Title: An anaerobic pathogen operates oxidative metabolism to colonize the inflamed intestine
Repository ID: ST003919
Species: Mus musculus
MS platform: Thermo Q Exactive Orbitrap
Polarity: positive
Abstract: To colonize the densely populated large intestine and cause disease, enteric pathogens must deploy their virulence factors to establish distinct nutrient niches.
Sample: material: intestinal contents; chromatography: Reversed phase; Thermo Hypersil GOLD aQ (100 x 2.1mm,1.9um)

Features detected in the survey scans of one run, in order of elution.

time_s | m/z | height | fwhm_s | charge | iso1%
770 | 271.060 | 2.2e6 | 3 | 1 | 16
770 | 486.321 | 2.3e6 | 2 | 1 | 32
772 | 597.288 | 5.4e6 | 3 | 1 | 30
772 | 452.312 | 8.0e6 | 2 | 1 | 25
772 | 344.280 | 1.2e6 | 3 | 1 | 19
773 | 83.061 | 1.6e6 | 17 | - | -
773 | 630.298 | 1.6e6 | 3 | 1 | 31
773 | 74.096 | 9.5e5 | 6 | - | -
774 | 118.086 | 2.1e6 | 1 | - | -
775 | 486.322 | 2.7e6 | 2 | 1 | 32
777 | 118.086 | 2.3e6 | 4 | - | -
777 | 597.288 | 2.4e6 | 3 | 1 | 28
777 | 517.331 | 1.4e6 | 2 | 1 | 29
778 | 216.196 | 1.2e6 | 3 | 1 | 13
778 | 452.312 | 1.1e6 | 3 | 1 | 27
781 | 74.096 | 9.6e5 | 6 | - | -
782 | 546.310 | 3.6e6 | 2 | 1 | 29
782 | 563.336 | 3.4e6 | 2 | 1 | 29
783 | 506.348 | 8.6e5 | 3 | 1 | 35
783 | 472.342 | 1.7e6 | 2 | 1 | 32
783 | 345.227 | 7.8e5 | 2 | 1 | 18
784 | 118.086 | 2.5e6 | 6 | - | -
784 | 514.283 | 2.4e6 | 3 | 1 | 30
784 | 536.265 | 1.2e6 | 3 | 1 | 32
784 | 74.096 | 1.0e6 | 3 | - | -
784 | 452.312 | 8.4e5 | 3 | 1 | 28
785 | 90.526 | 7.2e5 | 31 | - | -
786 | 389.268 | 1.2e6 | 3 | 1 | 29
787 | 407.279 | 9.8e5 | 3 | 1 | 22
787 | 309.160 | 9.0e5 | 3 | 1 | 23
788 | 211.133 | 8.2e6 | 5 | 1 | 13
789 | 538.281 | 2.4e6 | 3 | 1 | 29
789 | 118.086 | 2.4e6 | 1 | - | -
789 | 480.278 | 6.1e6 | 3 | 1 | 27
789 | 1031.590 | 1.9e6 | 2 | 1 | 60
789 | 83.061 | 1.8e6 | 7 | - | -
789 | 1048.617 | 1.4e6 | 2 | 1 | 65
789 | 462.267 | 8.7e5 | 2 | - | -
789 | 510.327 | 1.1e6 | 4 | 1 | 22
791 | 464.283 | 4.1e6 | 2 | 1 | 26
791 | 500.304 | 3.0e6 | 3 | 1 | 30
791 | 482.293 | 3.0e6 | 2 | 1 | 24
791 | 522.286 | 7.6e5 | 2 | 1 | 29
792 | 543.329 | 7.6e5 | 2 | 1 | 35
792 | 521.347 | 1.4e6 | 2 | 1 | 30
792 | 503.337 | 7.4e5 | 3 | - | -
792 | 506.348 | 1.8e6 | 2 | 1 | 32
792 | 452.312 | 1.5e6 | 2 | 1 | 28
792 | 506.278 | 1.0e6 | 2 | 1 | 25
792 | 331.248 | 1.4e6 | 2 | 1 | 19
793 | 503.315 | 1.2e6 | 2 | 1 | 27
794 | 85.085 | 8.8e5 | 8 | - | -
794 | 83.061 | 2.2e6 | 4 | - | -
794 | 554.245 | 9.4e5 | 4 | 1 | 29
794 | 1040.104 | 7.9e5 | 3 | 2 | 103
794 | 480.278 | 8.3e6 | 4 | 1 | 28
794 | 1048.617 | 5.5e6 | 3 | 1 | 62
794 | 462.267 | 4.3e6 | 4 | 1 | 28
794 | 538.281 | 3.7e6 | 5 | 1 | 28
794 | 133.329 | 1.4e6 | 4 | - | -
794 | 561.357 | 1.2e6 | 4 | 1 | 39
794 | 1049.118 | 8.5e5 | 2 | - | -
795 | 191.164 | 1.2e6 | 5 | 1 | 15
795 | 87.081 | 8.0e5 | 29 | - | -
795 | 520.363 | 9.4e5 | 2 | 1 | 37
796 | 535.305 | 1.3e6 | 2 | 1 | 36
796 | 331.248 | 8.0e5 | 2 | 1 | 21
797 | 118.086 | 2.5e6 | 3 | - | -
798 | 644.313 | 1.1e6 | 3 | 1 | 35
799 | 506.348 | 7.3e5 | 3 | 1 | 31
800 | 407.203 | 1.3e6 | 3 | 1 | 18
801 | 504.263 | 6.9e6 | 3 | 1 | 26
802 | 589.302 | 1.1e6 | 4 | 1 | 34
805 | 74.096 | 1.2e6 | 13 | - | -
805 | 369.225 | 8.2e6 | 3 | 1 | 20
805 | 392.301 | 4.2e6 | 3 | 1 | 21
805 | 311.222 | 3.6e6 | 2 | 1 | 19
805 | 83.061 | 2.0e6 | 18 | - | -
805 | 329.232 | 1.6e6 | 2 | 1 | 19
805 | 293.211 | 1.4e6 | 2 | 1 | 19
805 | 118.086 | 2.5e6 | 9 | - | -
806 | 80.050 | 7.4e5 | 21 | - | -
806 | 519.332 | 9.3e5 | 3 | 1 | 39
807 | 529.294 | 1.8e6 | 2 | 1 | 29
810 | 470.327 | 2.0e6 | 2 | 1 | 32
811 | 118.086 | 2.4e6 | 3 | - | -
811 | 205.144 | 8.5e5 | 2 | - | -
812 | 118.086 | 2.5e6 | 2 | - | -
813 | 515.315 | 2.5e6 | 3 | 1 | 28
813 | 74.096 | 1.9e6 | 10 | - | -
813 | 482.293 | 5.3e6 | 3 | 1 | 28
813 | 464.283 | 1.9e6 | 3 | 1 | 26
813 | 205.144 | 1.3e6 | 3 | 1 | 12
813 | 222.170 | 7.7e5 | 4 | 1 | 11
813 | 517.331 | 7.4e5 | 3 | 1 | 32
815 | 355.245 | 7.5e6 | 3 | 1 | 19
815 | 378.321 | 5.2e6 | 3 | 1 | 21
815 | 487.342 | 2.8e6 | 2 | 1 | 30
815 | 537.320 | 8.9e5 | 2 | 1 | 31
815 | 297.242 | 5.8e6 | 2 | 1 | 19
815 | 118.086 | 2.7e6 | 5 | - | -
816 | 315.253 | 4.6e6 | 2 | 1 | 19
816 | 350.290 | 3.9e6 | 2 | 1 | 22
816 | 279.232 | 3.1e6 | 2 | 1 | 21
816 | 838.534 | 9.3e5 | 2 | 1 | 52
816 | 426.321 | 7.5e6 | 2 | 1 | 24
816 | 355.263 | 3.0e6 | 2 | 1 | 26
816 | 994.522 | 2.5e6 | 2 | 1 | 57
816 | 914.566 | 1.3e6 | 2 | 1 | 51
816 | 817.582 | 7.6e5 | 2 | 1 | 51
816 | 391.284 | 2.1e6 | 3 | 1 | 27
816 | 413.266 | 1.1e6 | 3 | 1 | 29
816 | 87.081 | 8.1e5 | 4 | - | -
816 | 80.050 | 7.3e5 | 5 | - | -
816 | 90.526 | 7.8e5 | 27 | - | -
817 | 74.096 | 1.3e6 | 3 | - | -
818 | 83.061 | 2.1e6 | 13 | - | -
818 | 244.191 | 8.8e6 | 3 | 1 | 15
818 | 226.180 | 4.1e6 | 2 | 1 | 14
818 | 289.249 | 3.4e6 | 3 | 1 | 15
819 | 266.173 | 1.2e6 | 3 | 1 | 13
819 | 214.180 | 8.6e5 | 8 | - | -
819 | 87.081 | 7.3e5 | 13 | - | -
819 | 118.086 | 2.4e6 | 3 | - | -
821 | 515.315 | 2.7e6 | 3 | 1 | 29
821 | 480.278 | 9.7e5 | 3 | 1 | 27
821 | 857.448 | 9.5e5 | 3 | 2 | 85
824 | 506.279 | 1.4e6 | 2 | 1 | 26
824 | 498.289 | 8.5e5 | 3 | 1 | 32
825 | 246.243 | 1.3e6 | 3 | 1 | 18
826 | 118.086 | 2.4e6 | 1 | - | -
827 | 193.159 | 1.6e6 | 2 | 1 | 14
827 | 80.050 | 7.5e5 | 11 | - | -
829 | 259.097 | 7.5e6 | 3 | 1 | 16
829 | 118.086 | 2.5e6 | 2 | - | -
829 | 249.185 | 9.3e5 | 2 | 1 | 18
829 | 320.243 | 1.2e6 | 3 | 1 | 17
829 | 303.217 | 9.5e5 | 2 | 1 | 16
829 | 267.195 | 9.3e5 | 2 | 1 | 14
829 | 74.096 | 1.1e6 | 11 | - | -
830 | 680.400 | 1.9e6 | 2 | 1 | 42
830 | 348.274 | 6.2e6 | 3 | 1 | 19
830 | 376.306 | 2.0e6 | 3 | 1 | 24
830 | 353.230 | 1.8e6 | 3 | 1 | 19
831 | 295.227 | 9.5e5 | 3 | 1 | 19
831 | 74.096 | 1.0e6 | 1 | - | -
832 | 436.290 | 7.6e5 | 3 | 1 | 20
833 | 506.348 | 1.9e6 | 3 | 1 | 33
833 | 511.303 | 1.6e6 | 3 | 1 | 31
833 | 489.321 | 1.6e6 | 3 | 1 | 32
833 | 80.050 | 7.2e5 | 4 | - | -
834 | 83.061 | 1.9e6 | 6 | - | -
834 | 118.086 | 2.5e6 | 4 | - | -
834 | 520.363 | 2.2e6 | 3 | 1 | 32
834 | 426.321 | 1.3e6 | 4 | 1 | 27
834 | 485.326 | 7.9e5 | 3 | 1 | 31
834 | 503.337 | 1.7e6 | 3 | 1 | 32
834 | 74.096 | 1.1e6 | 4 | - | -
835 | 262.238 | 1.5e6 | 3 | 1 | 17
836 | 391.284 | 4.6e6 | 2 | 1 | 27
836 | 355.263 | 4.6e6 | 2 | 1 | 23
836 | 839.564 | 1.7e6 | 2 | 1 | 52
836 | 817.582 | 2.8e6 | 2 | 1 | 53
836 | 118.086 | 2.5e6 | 3 | - | -
836 | 431.277 | 2.1e6 | 2 | 1 | 24
836 | 480.278 | 8.5e5 | 2 | 1 | 24
838 | 559.341 | 8.1e5 | 2 | 1 | 27
842 | 74.096 | 1.2e6 | 8 | - | -
842 | 506.348 | 1.4e6 | 3 | 1 | 32
842 | 489.321 | 1.0e6 | 4 | 1 | 35
842 | 511.303 | 1.1e6 | 3 | 1 | 30
842 | 471.311 | 7.4e5 | 3 | 1 | 34
843 | 490.291 | 9.7e5 | 3 | 1 | 28
844 | 379.295 | 1.2e6 | 3 | 1 | 22
844 | 87.081 | 7.5e5 | 3 | - | -
845 | 373.274 | 6.1e6 | 3 | 1 | 26
845 | 391.284 | 8.2e5 | 3 | 1 | 26
845 | 118.086 | 2.6e6 | 3 | - | -
847 | 482.293 | 3.3e6 | 3 | 1 | 25
847 | 464.283 | 1.7e6 | 3 | 1 | 28
847 | 522.286 | 1.5e6 | 3 | 1 | 30
847 | 90.526 | 8.0e5 | 25 | - | -
847 | 242.284 | 7.9e5 | 3 | 1 | 17
847 | 118.086 | 2.7e6 | 3 | - | -
848 | 412.306 | 1.3e6 | 3 | 1 | 22
848 | 326.232 | 7.7e5 | 3 | 1 | 20
849 | 118.086 | 2.6e6 | 2 | - | -
850 | 118.086 | 2.4e6 | 1 | - | -
851 | 74.096 | 1.2e6 | 2 | - | -
852 | 394.226 | 1.6e6 | 4 | 1 | 18
852 | 118.086 | 2.6e6 | 3 | - | -
852 | 74.096 | 1.4e6 | 1 | - | -
853 | 389.268 | 4.9e6 | 3 | 1 | 25
853 | 353.247 | 3.1e6 | 2 | 1 | 28
853 | 452.337 | 2.5e6 | 3 | 1 | 26
853 | 80.050 | 8.1e5 | 3 | 1 | 8
853 | 830.577 | 2.5e6 | 2 | 1 | 53
853 | 835.533 | 1.5e6 | 2 | 1 | 55
853 | 371.258 | 1.5e6 | 3 | 1 | 28
853 | 464.283 | 1.1e6 | 3 | 1 | 29
